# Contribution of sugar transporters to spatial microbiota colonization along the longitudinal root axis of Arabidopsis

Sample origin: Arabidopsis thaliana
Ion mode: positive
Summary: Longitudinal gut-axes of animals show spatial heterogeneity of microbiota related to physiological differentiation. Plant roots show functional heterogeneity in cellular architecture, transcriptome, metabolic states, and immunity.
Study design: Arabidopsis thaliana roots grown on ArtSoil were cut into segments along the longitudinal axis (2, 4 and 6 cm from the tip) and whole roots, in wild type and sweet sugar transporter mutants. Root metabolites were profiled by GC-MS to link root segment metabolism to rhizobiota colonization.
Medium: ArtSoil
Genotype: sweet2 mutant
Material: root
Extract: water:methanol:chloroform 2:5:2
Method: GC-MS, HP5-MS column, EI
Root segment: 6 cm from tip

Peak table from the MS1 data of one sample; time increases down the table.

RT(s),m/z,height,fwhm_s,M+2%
857,72.1,6.0e3,3,-
857,232.0,3.8e3,2,-
857,163.0,3.4e3,2,-
857,145.0,2.7e3,2,-
857,118.0,2.7e3,3,-
857,258.0,2.6e3,2,-
857,91.0,2.4e3,3,-
857,99.0,2.4e3,2,-
857,200.0,2.1e3,2,-
857,228.0,2.1e3,2,-
857,190.0,2.0e3,2,-
857,229.0,1.9e3,2,-
857,233.0,1.6e3,3,-
857,378.1,1.5e3,2,-
857,170.0,1.3e3,3,-
857,273.0,1.1e3,2,-
857,183.0,1.1e3,2,-
857,242.0,1.1e3,2,-
857,143.0,9.8e3,2,-
857,247.1,6.8e3,3,-
857,189.0,6.4e3,2,-
857,191.0,5.7e3,3,-
857,172.1,5.2e3,2,-
857,264.1,4.0e3,2,-
857,230.1,3.6e3,2,-
857,244.1,3.4e3,2,-
857,218.1,3.4e3,3,-
857,257.1,3.4e3,2,-
857,113.0,3.3e3,3,-
857,288.1,3.3e3,2,-
857,102.0,2.9e3,3,-
857,135.0,2.9e3,2,-
857,119.0,2.7e3,3,-
857,188.0,2.7e3,3,-
857,61.0,2.6e3,3,-
857,216.0,2.3e3,2,-
857,272.1,2.3e3,2,-
857,83.0,2.2e3,4,-
857,144.0,2.2e3,2,-
857,104.0,2.1e3,2,-
